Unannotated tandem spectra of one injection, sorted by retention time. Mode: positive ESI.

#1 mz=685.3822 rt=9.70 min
<MZ>163.1117 279.2256 281.0502 308.2680 397.9716 398.3147 459.3254 559.4197 573.3295 628.6054</MZ>
<h>381 490 890 999 527 418 527 617 418 545</h>

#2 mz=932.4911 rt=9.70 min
<MZ>283.2648 311.2962 347.0900 519.3007 653.3224 654.3383 681.3466 681.3836 682.3609 769.4844</MZ>
<h>252 412 80 258 506 103 999 168 251 85</h>

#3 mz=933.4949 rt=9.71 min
<MZ>283.2628 311.2848 311.2981 405.1416 653.3226 654.3340 681.3483 682.3440 683.3640 770.4927</MZ>
<h>713 198 999 215 217 567 387 593 205 223</h>

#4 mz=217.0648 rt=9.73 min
<MZ>180.1700 198.0914</MZ>
<h>750 999</h>

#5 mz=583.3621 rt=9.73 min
<MZ>157.1014 159.1078 165.0950 173.1317 177.1293 185.1327 195.1194 221.1561 491.3584 547.4362</MZ>
<h>448 359 528 506 682 401 500 366 999 520</h>

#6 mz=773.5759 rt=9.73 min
<MZ>181.0845 195.0972 249.1391 435.3296 440.9279 489.3570 490.3649 503.0088 517.3834 773.5750</MZ>
<h>242 595 272 228 206 334 441 265 999 309</h>

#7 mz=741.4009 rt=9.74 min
<MZ>307.2307 491.2635 492.2674 493.2706</MZ>
<h>22 999 208 24</h>

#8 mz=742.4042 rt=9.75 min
<MZ>307.2346 491.2631 492.2668 493.2673</MZ>
<h>28 999 237 40</h>

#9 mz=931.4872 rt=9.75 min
<MZ>283.2646 311.3005 653.2344 653.2972 653.3177 653.3396 654.3200 681.3530 681.3879 682.3586</MZ>
<h>365 486 76 139 289 77 60 999 101 349</h>

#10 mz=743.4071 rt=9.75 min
<MZ>243.0826 307.2269 491.2488 491.2671 491.2916 492.2663 493.2654 493.2841</MZ>
<h>26 23 159 278 60 999 93 58</h>

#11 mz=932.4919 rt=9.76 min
<MZ>283.2268 283.2639 311.2930 653.2949 653.3325 654.3279 681.3337 681.3586 681.3893 682.3828</MZ>
<h>89 567 999 89 109 117 216 529 101 106</h>

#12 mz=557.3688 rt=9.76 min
<MZ>151.1831 203.1793 216.1928 245.0722 281.1129 369.4490 379.4635 461.3408 465.3776 539.4305</MZ>
<h>444 592 752 432 592 839 481 493 999 567</h>

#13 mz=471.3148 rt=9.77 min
<MZ>156.1382 211.1027 222.7506 262.0623 265.2017 339.1019 378.6532 404.2145 431.3484 471.3141</MZ>
<h>638 402 999 305 430 430 375 319 305 938</h>

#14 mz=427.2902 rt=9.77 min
<MZ>189.0814 277.0327 302.7488 307.2646 309.2838 311.2948 312.2989 343.3929 353.2506 392.2404</MZ>
<h>123 127 123 132 94 999 288 94 94 94</h>

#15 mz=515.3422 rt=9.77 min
<MZ>195.0959 319.1376 387.2572 389.2551 395.4059 411.2955 417.4468 442.2306 485.3001 499.3200</MZ>
<h>525 549 624 574 999 624 649 624 674 599</h>

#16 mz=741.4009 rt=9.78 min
<MZ>176.1151 307.2300 491.2680 491.3357 492.2495 492.2715 493.2831</MZ>
<h>24 35 999 32 71 185 33</h>

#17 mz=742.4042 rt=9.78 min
<MZ>192.1487 307.2319 489.2582 491.2645 491.3096 492.2632 492.2821 493.2731 494.2854 561.3996</MZ>
<h>27 67 28 999 30 157 171 31 37 38</h>

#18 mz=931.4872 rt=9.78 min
<MZ>283.2635 311.2939 519.3004 653.3137 653.3409 654.3486 681.3452 681.3821 682.3388 682.3624</MZ>
<h>272 673 197 387 330 224 999 150 194 222</h>

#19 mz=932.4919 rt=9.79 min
<MZ>283.2579 283.2708 311.2885 311.3057 653.3206 654.3077 681.3556 682.3285 682.3624 683.3579</MZ>
<h>424 283 999 793 254 188 704 131 129 190</h>

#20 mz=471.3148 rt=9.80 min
<MZ>172.1131 172.1216 183.0739 223.1051 250.8308 268.0233 269.1582 270.0243 388.2673 471.3190</MZ>
<h>999 463 290 319 319 912 666 290 666 304</h>

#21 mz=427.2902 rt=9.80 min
<MZ>160.0816 193.0850 257.1304 268.2626 310.3078 311.2947 311.3042 312.2975 347.2729 411.3208</MZ>
<h>472 311 253 357 276 999 380 380 437 506</h>

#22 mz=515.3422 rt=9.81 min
<MZ>152.1496 155.1047 172.1155 173.1227 205.0932 259.0910 385.0407 443.5259 477.3240 507.4258</MZ>
<h>103 127 999 323 113 118 216 284 211 230</h>

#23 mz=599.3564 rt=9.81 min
<MZ>165.0905 183.1171 203.1441 221.1535 222.1569 247.1713 287.1968 287.2065 413.2683 427.2908</MZ>
<h>325 68 228 999 120 174 51 79 62 92</h>

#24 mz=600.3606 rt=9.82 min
<MZ>165.0880 165.0972 171.1180 203.1434 221.1529 222.1544 247.1707 248.1763 391.2665 427.2898</MZ>
<h>289 119 69 152 999 133 204 70 67 125</h>

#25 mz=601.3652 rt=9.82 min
<MZ>165.0827 165.0936 166.0959 208.1493 221.1546 222.1556 247.1737 428.2784 428.2968 520.3564</MZ>
<h>133 374 135 199 999 494 266 99 156 116</h>

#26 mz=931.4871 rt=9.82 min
<MZ>283.2598 311.2775 311.2933 496.8477 653.2978 653.3268 653.3658 681.3218 681.3596 682.3591</MZ>
<h>495 269 999 247 316 237 290 240 598 423</h>

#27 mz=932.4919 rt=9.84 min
<MZ>283.2649 311.2846 311.2977 519.3129 653.3352 681.3340 681.3677 769.5058 770.4997 770.5248</MZ>
<h>816 282 999 138 160 221 209 173 122 134</h>

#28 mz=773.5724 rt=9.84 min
<MZ>195.0781 489.3426 489.3727 490.2405 517.3727 517.3958 520.7352 546.4338 601.5233 719.7780</MZ>
<h>300 999 360 320 410 590 390 400 440 390</h>

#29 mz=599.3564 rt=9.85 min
<MZ>165.0928 171.1193 203.1451 221.1531 222.1572 247.1667 287.1998 299.1980 391.2627 507.3469</MZ>
<h>405 107 165 999 169 262 137 113 118 256</h>

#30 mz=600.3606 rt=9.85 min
<MZ>165.0898 171.1210 181.1226 197.1390 203.1437 211.1518 221.1536 222.1548 247.1694 285.1922</MZ>
<h>273 107 95 100 122 84 999 99 251 82</h>

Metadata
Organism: Zostera marina
Study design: Eelgrass (Zostera marina) leaf surface and whole tissue metabolites were compared across extraction methods by LC-MS/MS to understand chemical defence against epiphytic yeasts. Surface extracts were obtained by C18 adsorption or isopropanol dipping, and whole leaf extracts by methanol extraction before and after surface removal.
Method: UPLC-QTOF DDA MS/MS, 1 uL injection
Material: leaf
Extract: whole leaf, methanol ASE
Study: Zostera 171106 CDWpeak 150-1200mz
Repository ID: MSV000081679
